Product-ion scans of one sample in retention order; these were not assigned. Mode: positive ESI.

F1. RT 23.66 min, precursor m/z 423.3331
s, above 40% of base peak | 105.0738, 116.0503, 119.0866, 130.0627, 277.2301, 286.0275, 298.1118, 381.3017, 387.2531, 403.3014

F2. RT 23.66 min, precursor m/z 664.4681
s, above 40% of base peak | 647.4352, 664.4604
m, 10-40% | 523.4664, 648.4402
w, below 10% | 121.0621, 277.2161, 278.2191, 495.4393, 535.3096, 662.3224

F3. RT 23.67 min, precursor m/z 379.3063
s, above 40% of base peak | 105.0657
m, 10-40% | 110.0555, 129.0661, 259.1171, 276.1037, 299.2433, 300.0580, 363.3136, 377.1163, 377.2552

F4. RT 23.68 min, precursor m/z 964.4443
s, above 40% of base peak | 367.1326, 453.1702, 517.2171, 539.2286, 625.2367, 711.2763
m, 10-40% | 104.1044, 414.1709, 432.1872, 948.4005

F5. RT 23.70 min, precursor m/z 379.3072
s, above 40% of base peak | 107.0783, 109.1014, 130.0548, 145.0437, 159.0840, 268.2422, 280.2671, 321.1316, 346.3075, 377.1971

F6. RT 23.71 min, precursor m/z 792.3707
s, above 40% of base peak | 792.3636
m, 10-40% | 327.1443, 345.1541, 413.1789, 431.1949, 499.2113, 517.2286
w, below 10% | 432.1962, 518.2297, 605.5429

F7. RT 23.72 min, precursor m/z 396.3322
s, above 40% of base peak | 379.3028
m, 10-40% | 133.0846, 261.0069, 380.3077
w, below 10% | 262.0072, 262.9961, 335.2591, 378.9942, 394.2489, 396.3303

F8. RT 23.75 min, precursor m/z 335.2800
s, above 40% of base peak | 97.9835, 105.0692, 124.0801, 246.0658, 280.1789, 318.1913, 319.2289
m, 10-40% | 130.0535, 141.0512, 333.1788

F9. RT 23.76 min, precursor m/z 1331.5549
s, above 40% of base peak | 1331.5522
w, below 10% | 155.0732, 327.1413, 711.2795, 797.3096, 815.3254, 883.3485, 1327.6028, 1328.6013, 1329.6110

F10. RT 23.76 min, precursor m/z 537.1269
s, above 40% of base peak | 130.0639
m, 10-40% | 131.0659, 261.0075, 408.0752, 519.1037
w, below 10% | 290.0256, 409.0746, 410.0703, 411.0758, 445.0602

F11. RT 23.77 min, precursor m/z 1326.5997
s, above 40% of base peak | 155.0709, 327.1425, 345.1528, 1326.5935
m, 10-40% | 413.1820, 431.1890
w, below 10% | 328.1441, 346.1591, 432.1997, 517.2291

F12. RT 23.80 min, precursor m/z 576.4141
s, above 40% of base peak | 559.3791, 576.4127
m, 10-40% | 277.2142, 310.2329, 447.2617, 558.3961, 560.3867
w, below 10% | 321.2401, 352.2451, 448.2602

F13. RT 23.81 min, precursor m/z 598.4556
s, above 40% of base peak | 581.4209
m, 10-40% | 105.0643, 157.1211, 338.1674, 353.2031, 375.1310, 546.2975, 567.0792, 582.4303, 596.3469

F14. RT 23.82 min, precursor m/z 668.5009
s, above 40% of base peak | 307.2626, 371.2278, 633.4544, 668.4926
m, 10-40% | 308.2682, 495.4333, 634.4573
w, below 10% | 309.1764, 372.2205, 651.4567

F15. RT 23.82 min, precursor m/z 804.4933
s, above 40% of base peak | 105.0713, 804.4872
m, 10-40% | 121.0577, 133.0842, 282.1181, 374.2444, 417.2561, 509.2799, 787.4776, 789.4514

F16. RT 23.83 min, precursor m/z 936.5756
s, above 40% of base peak | 287.0544, 327.8615, 362.1490, 403.1910, 421.2320, 445.2761, 451.3088, 535.3182, 558.9310, 903.5427

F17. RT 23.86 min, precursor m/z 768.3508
s, above 40% of base peak | 303.1237, 389.1628, 431.1909, 475.1981, 768.3483
m, 10-40% | 345.1574, 390.1732, 517.2306, 561.2426, 766.5295

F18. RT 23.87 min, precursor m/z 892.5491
s, above 40% of base peak | 105.0683, 133.0854, 283.0989, 365.1174, 403.1906, 421.2217, 438.1270, 465.3165, 479.1148, 878.5538

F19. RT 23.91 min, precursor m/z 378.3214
s, above 40% of base peak | 145.1190
m, 10-40% | 96.0413, 320.1507, 361.2940, 376.3248
w, below 10% | 93.0667, 271.2190, 281.2235, 295.2259, 343.2556

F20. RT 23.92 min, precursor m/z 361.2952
s, above 40% of base peak | 105.0311
m, 10-40% | 91.0512, 316.0390, 359.2077
w, below 10% | 106.0487, 268.3090, 275.1989, 300.2255, 328.1487, 359.1197

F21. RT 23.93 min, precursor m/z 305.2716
s, above 40% of base peak | 272.1556, 286.1779
m, 10-40% | 95.0767, 103.0707, 117.0699, 119.0677, 120.0663, 258.0734, 259.1007, 288.2760

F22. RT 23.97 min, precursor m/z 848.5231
s, above 40% of base peak | 105.0681, 577.5219, 832.4908
m, 10-40% | 121.0667, 299.2654, 327.1747, 343.1399, 410.1736, 517.3386, 833.5233

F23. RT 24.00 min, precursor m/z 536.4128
s, above 40% of base peak | 307.2623
m, 10-40% | 293.1270, 308.2676, 501.3706
w, below 10% | 105.0630, 245.0287, 261.0951, 294.1289, 325.2711, 488.9981

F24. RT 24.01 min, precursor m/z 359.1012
s, above 40% of base peak | 105.0312
m, 10-40% | 341.0962
w, below 10% | 91.0521, 145.0677, 163.0790, 268.2820, 287.1806, 327.0782, 342.0906, 357.2726

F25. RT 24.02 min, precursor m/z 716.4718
s, above 40% of base peak | 575.5027
m, 10-40% | 576.5049
w, below 10% | 101.0559, 109.0978, 280.2628, 577.5146, 699.4186

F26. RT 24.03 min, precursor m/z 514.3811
s, above 40% of base peak | 464.9997, 496.3753, 514.3806
m, 10-40% | 119.0773, 121.0123, 343.1305, 370.2969, 469.3615, 479.3382, 497.3650

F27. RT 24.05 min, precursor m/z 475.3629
s, above 40% of base peak | 169.0905, 307.1199, 307.2678, 308.2571, 423.3053, 441.1080, 441.3181, 446.2140, 459.2915, 473.3106

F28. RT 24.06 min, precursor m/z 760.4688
s, above 40% of base peak | 743.4308, 760.4628
m, 10-40% | 105.0678, 744.4527
w, below 10% | 109.1035, 373.2260, 603.5293, 639.3805, 745.4420, 758.5234

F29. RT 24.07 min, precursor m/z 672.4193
s, above 40% of base peak | 105.0694, 551.3196, 655.3942, 656.3885, 672.4188
m, 10-40% | 308.2774, 343.1218, 359.0975, 414.3368, 657.3973

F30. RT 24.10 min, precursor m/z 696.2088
s, above 40% of base peak | 160.0776, 261.0070, 408.0731, 420.0720
m, 10-40% | 390.0592, 409.0764, 410.0681, 421.0740, 422.0725, 696.2053

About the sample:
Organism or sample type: Paracoccus homiensis
Mass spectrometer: micrOTOF-Q II
Preparation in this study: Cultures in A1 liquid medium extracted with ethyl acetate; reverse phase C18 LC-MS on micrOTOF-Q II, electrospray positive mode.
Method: C18 reverse phase, ESI positive, micrOTOF-Q II
Material: bacterial culture extract
Extract: ethyl acetate
Insecticidal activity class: C
Medium: A1 liquid medium
Dataset: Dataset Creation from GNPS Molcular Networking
